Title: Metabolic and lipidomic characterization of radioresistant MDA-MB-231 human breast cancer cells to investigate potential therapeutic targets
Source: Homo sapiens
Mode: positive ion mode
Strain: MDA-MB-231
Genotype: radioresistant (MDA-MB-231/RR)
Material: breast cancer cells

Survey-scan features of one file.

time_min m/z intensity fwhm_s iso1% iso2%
1.37 812.4 2.2e4 2 - -
1.37 1042.6 2.2e4 1 - -
1.37 836.0 2.1e4 6 - -
1.37 1009.5 3.9e4 5 - -
1.37 985.1 3.4e4 3 - -
1.37 792.1 2.3e4 12 - -
1.37 1037.3 2.3e4 3 - -
1.37 794.7 2.2e4 2 - -
1.37 532.2 4.1e4 7 - -
1.37 1014.4 3.7e4 3 - -
1.37 746.5 3.4e4 7 50 -
1.37 640.7 2.7e4 4 - -
1.37 814.3 2.7e4 6 - -
1.37 775.6 2.6e4 6 - -
1.37 826.4 2.3e4 6 - -
1.37 616.4 2.3e4 5 - -
1.38 816.8 4.1e4 7 - -
1.38 641.3 3.5e4 2 - -
1.38 768.7 2.5e4 1 - -
1.38 580.0 2.4e4 5 - -
1.38 987.3 2.0e4 2 - -
1.38 563.1 3.4e4 6 - -
1.38 1073.6 2.6e4 1 - -
1.38 581.1 2.1e4 5 - -
1.38 580.4 2.1e4 1 - -
1.38 671.2 2.0e4 2 - -
1.38 762.9 2.0e4 3 - -
1.38 719.5 2.0e4 3 - -
1.38 810.5 2.9e4 12 - -
1.38 688.1 2.4e4 3 - -
1.38 642.0 2.2e4 13 - -
1.38 592.7 4.1e4 4 - -
1.38 594.2 4.1e4 13 - -
1.38 625.0 3.7e4 7 - -
1.38 606.7 2.8e4 7 - -
1.38 1041.1 2.4e4 3 - -
1.38 1035.2 2.4e4 5 - -
1.38 796.6 2.2e4 1 - -
1.38 590.6 2.2e4 6 - -
1.38 615.0 2.8e4 8 - -
1.38 821.0 2.6e4 1 - -
1.38 986.6 2.4e4 3 - -
1.38 790.6 2.2e4 3 - -
1.39 732.3 3.6e4 1 - -
1.39 685.1 3.0e4 1 - -
1.39 831.2 2.9e4 3 - -
1.39 684.1 2.5e4 6 - -
1.39 615.0 2.5e4 3 - -
1.39 986.2 2.3e4 3 - -
1.39 687.3 2.1e4 3 - -
1.39 522.9 1.9e4 4 - -
1.39 688.2 1.9e4 9 - -
1.39 578.1 3.9e4 4 - -
1.39 623.5 2.4e4 7 - -
1.39 622.7 2.2e4 14 - -
1.39 805.7 2.1e4 4 - -
1.39 811.3 2.0e4 5 - -
1.39 1015.2 1.9e4 6 - -
1.39 760.0 3.9e4 1 - -
1.39 703.4 3.1e4 1 - -
1.39 1033.6 3.1e4 5 84 -
1.39 783.5 2.7e4 8 - -
1.39 794.4 2.6e4 6 - -
1.39 822.7 2.4e4 4 - -
1.39 763.1 2.3e4 2 - -
1.39 587.0 2.1e4 2 - -
1.39 747.5 2.1e4 9 - -
1.39 598.6 2.1e4 9 - -
1.39 719.0 2.0e4 1 - -
1.39 522.9 2.3e4 7 - -
1.39 522.3 2.2e4 9 - -
1.39 776.7 2.2e4 2 - -
1.39 757.9 2.7e4 3 - -
1.39 1058.7 2.7e4 1 49 -
1.39 835.0 2.5e4 6 - -
1.39 639.0 2.4e4 5 - -
1.39 835.1 2.4e4 2 - -
1.39 630.9 2.3e4 12 - -
1.39 822.2 2.3e4 17 - -
1.39 537.1 2.0e4 6 - -
1.40 789.5 4.1e4 6 - -
1.40 762.5 3.5e4 4 - -
1.40 626.6 3.3e4 5 - -
1.40 833.0 3.0e4 6 - -
1.40 768.3 2.6e4 5 - -
1.40 591.2 2.4e4 1 - -
1.40 1033.2 2.0e4 2 - -
1.40 1055.9 2.0e4 2 - -
1.40 582.9 2.0e4 5 - -
1.40 507.7 4.0e4 1 - -
1.40 734.5 3.4e4 8 - -
1.40 586.1 2.8e4 8 - -
1.40 798.9 2.7e4 6 - -
1.40 983.2 2.4e4 2 - -
1.40 1037.8 2.4e4 5 - -
1.40 706.5 2.2e4 6 - -
1.40 824.5 2.1e4 5 - -
1.40 1168.6 2.0e4 4 82 -
1.40 820.2 4.0e4 6 - -
1.40 797.8 2.4e4 8 - -
1.40 897.1 2.2e4 3 - -
1.40 823.3 2.1e4 3 - -
1.40 778.2 2.1e4 7 - -
1.40 1054.6 2.0e4 3 67 -
1.40 706.6 2.1e4 4 - -
1.40 831.4 2.0e4 2 - -
1.41 704.5 3.4e4 1 - -
1.41 1038.8 2.8e4 10 - -
1.41 627.0 2.7e4 9 - -
1.41 531.8 2.7e4 5 - -
1.41 640.9 2.5e4 5 - -
1.41 595.8 2.5e4 3 60 -
1.41 828.9 2.2e4 4 - -
1.41 687.1 2.2e4 10 - -
1.41 909.3 2.0e4 1 - -
1.41 1008.3 2.2e4 8 - -
1.41 504.6 2.1e4 2 - -
1.41 812.0 2.0e4 1 - -
1.41 784.9 3.6e4 10 - -
1.41 563.0 3.2e4 2 - -
1.41 1014.0 3.1e4 4 - -
1.41 808.5 2.7e4 7 - -
1.41 480.6 2.2e4 2 - -
1.41 484.8 2.2e4 5 - -
1.41 812.8 2.1e4 4 - -
1.41 687.5 2.1e4 6 - -
1.41 595.4 3.4e4 3 - -
1.41 612.9 3.3e4 7 - -
1.41 796.7 2.8e4 10 - -
1.41 623.7 2.6e4 2 - -
1.41 507.2 2.3e4 1 - -
1.41 806.7 2.2e4 5 - -
1.41 773.6 2.1e4 5 - -
1.41 532.3 3.3e4 1 - -
1.41 576.2 2.8e4 1 - -
1.41 795.5 2.5e4 8 - -
1.41 590.9 2.3e4 4 - -
1.41 825.4 2.2e4 1 - -
1.41 627.8 2.2e4 2 - -
1.42 685.0 2.9e4 4 - -
1.42 831.4 2.6e4 1 - -
1.42 623.3 2.4e4 5 - -
1.42 809.5 2.2e4 9 - -
1.42 833.5 2.2e4 1 - -
1.42 1040.2 2.2e4 5 75 -
1.42 986.3 2.2e4 4 91 -
1.42 840.8 2.1e4 7 - -
1.42 808.8 2.1e4 5 - -
1.42 748.4 2.0e4 8 - -
1.42 762.7 3.7e4 2 - -
1.42 1014.3 3.4e4 5 - -
1.42 799.1 3.1e4 1 - -
1.42 564.3 2.7e4 5 - -
1.42 703.4 2.6e4 6 - -
1.42 793.1 2.2e4 12 - -
1.42 943.9 2.0e4 2 - -
1.42 843.8 2.0e4 8 - -
1.42 615.9 1.9e4 7 - -
1.42 734.6 3.0e4 6 - -
1.42 587.2 2.1e4 3 - -
1.42 835.6 1.9e4 2 - -
1.42 615.0 3.0e4 4 - -
1.42 985.3 3.0e4 7 74 -
1.42 774.4 2.6e4 8 - -
1.42 834.3 2.3e4 3 - -
1.42 826.7 1.9e4 5 - -
1.42 817.7 2.9e4 2 - -
1.42 841.4 2.7e4 2 63 -
1.42 631.0 2.4e4 8 - -
1.42 783.7 2.3e4 4 - -
1.42 794.2 2.2e4 9 - -
1.42 766.3 2.1e4 8 - -
1.42 617.1 1.9e4 1 - -
1.42 683.8 1.9e4 2 - -
1.43 758.7 4.0e4 12 - -
1.43 799.5 2.8e4 4 - -
1.43 790.8 2.8e4 14 50 -
1.43 894.7 2.4e4 3 - -
1.43 768.7 2.3e4 3 - -
1.43 829.7 2.2e4 5 - -
1.43 631.0 2.0e4 5 - -
1.43 822.9 3.0e4 7 - -
1.43 1034.9 2.7e4 8 - -
1.43 641.1 2.6e4 1 - -
1.43 806.8 2.1e4 2 - -
1.43 772.5 2.0e4 6 - -
1.43 586.9 1.9e4 1 - -
1.43 576.4 3.5e4 3 - -
1.43 625.1 3.4e4 3 - -
1.43 611.6 3.1e4 5 - -
1.43 896.5 3.1e4 10 55 -
1.43 577.1 2.9e4 9 - -
1.43 1036.6 2.7e4 6 - -
1.43 826.1 2.4e4 3 - -
1.43 843.1 2.1e4 4 - -
1.43 825.7 2.1e4 6 - -
1.43 719.3 2.0e4 8 - -
1.43 895.6 3.7e4 13 57 -
1.43 1041.4 2.8e4 2 - -
1.43 1035.3 2.7e4 5 - -
